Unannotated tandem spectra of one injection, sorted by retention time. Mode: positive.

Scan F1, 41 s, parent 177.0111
MZ 106.9903; rel 384 | MZ 114.9721; rel 461 | MZ 117.9314; rel 365 | MZ 119.0527; rel 999 | MZ 146.9567; rel 653 | MZ 151.9405; rel 307 | MZ 153.9591; rel 500

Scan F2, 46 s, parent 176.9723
MZ 91.0505; rel 666 | MZ 106.9918; rel 476 | MZ 117.9353; rel 380 | MZ 119.0536; rel 729 | MZ 132.9792; rel 349 | MZ 145.9443; rel 301 | MZ 158.9624; rel 999 | MZ 159.9844; rel 317 | MZ 176.9706; rel 491

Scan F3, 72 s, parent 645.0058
MZ 136.9189; rel 149 | MZ 237.9972; rel 143 | MZ 337.2017; rel 197 | MZ 380.9448; rel 191 | MZ 499.7440; rel 133 | MZ 531.7501; rel 133 | MZ 533.7226; rel 186 | MZ 602.0152; rel 170 | MZ 641.5104; rel 250 | MZ 645.0140; rel 999

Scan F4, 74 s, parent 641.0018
MZ 228.9771; rel 605 | MZ 246.8628; rel 605 | MZ 311.0083; rel 736 | MZ 404.8463; rel 631 | MZ 459.9632; rel 657 | MZ 555.1530; rel 631 | MZ 557.2479; rel 868 | MZ 568.3293; rel 999 | MZ 602.0231; rel 973 | MZ 622.5433; rel 868

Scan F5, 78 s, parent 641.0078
MZ 186.9615; rel 324 | MZ 357.2387; rel 270 | MZ 425.3104; rel 338 | MZ 463.4787; rel 324 | MZ 483.0117; rel 257 | MZ 537.7822; rel 351 | MZ 542.9947; rel 324 | MZ 544.9770; rel 324 | MZ 602.0146; rel 257 | MZ 641.0023; rel 999

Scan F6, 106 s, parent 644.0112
MZ 244.9296; rel 39 | MZ 346.8083; rel 29 | MZ 510.8558; rel 35 | MZ 543.5709; rel 29 | MZ 561.2830; rel 38 | MZ 570.8201; rel 29 | MZ 602.0115; rel 51 | MZ 637.9657; rel 32 | MZ 640.9959; rel 168 | MZ 644.0076; rel 999

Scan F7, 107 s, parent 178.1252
MZ 91.0528; rel 255 | MZ 119.0065; rel 57 | MZ 119.0471; rel 230 | MZ 120.0542; rel 49 | MZ 121.0654; rel 60 | MZ 132.9574; rel 82 | MZ 136.9332; rel 82 | MZ 149.0082; rel 60 | MZ 150.9860; rel 52 | MZ 178.1222; rel 999

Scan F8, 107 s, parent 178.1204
MZ 91.0552; rel 199 | MZ 102.9727; rel 192 | MZ 117.0608; rel 185 | MZ 119.0493; rel 999 | MZ 149.0109; rel 150 | MZ 155.9745; rel 253 | MZ 158.9564; rel 267 | MZ 168.0175; rel 157

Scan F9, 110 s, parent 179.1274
MZ 91.0530; rel 333 | MZ 92.0574; rel 183 | MZ 98.9965; rel 208 | MZ 111.9654; rel 491 | MZ 119.0509; rel 999 | MZ 120.0590; rel 366 | MZ 131.9965; rel 158 | MZ 143.0725; rel 216 | MZ 152.8891; rel 191 | MZ 158.9935; rel 283

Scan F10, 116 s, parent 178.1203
MZ 84.9602; rel 49 | MZ 91.0529; rel 41 | MZ 114.9704; rel 49 | MZ 115.9942; rel 41 | MZ 119.0506; rel 180 | MZ 120.0526; rel 32 | MZ 155.9746; rel 34 | MZ 159.9631; rel 32 | MZ 164.8929; rel 38 | MZ 178.1237; rel 999

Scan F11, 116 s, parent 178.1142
MZ 91.0527; rel 212 | MZ 92.0560; rel 123 | MZ 114.9677; rel 118 | MZ 119.0493; rel 999 | MZ 119.9471; rel 159 | MZ 120.0521; rel 235 | MZ 130.9994; rel 129

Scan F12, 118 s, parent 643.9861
MZ 75.0411; rel 589 | MZ 240.9166; rel 615 | MZ 290.9365; rel 564 | MZ 295.0871; rel 845 | MZ 439.9781; rel 666 | MZ 470.8190; rel 896 | MZ 585.8526; rel 692 | MZ 602.0215; rel 999 | MZ 611.4772; rel 512 | MZ 641.5172; rel 538

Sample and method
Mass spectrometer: maXis
Study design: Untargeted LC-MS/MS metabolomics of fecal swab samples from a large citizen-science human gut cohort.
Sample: run type: blank
Data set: AmericanGut3K dataset
MassIVE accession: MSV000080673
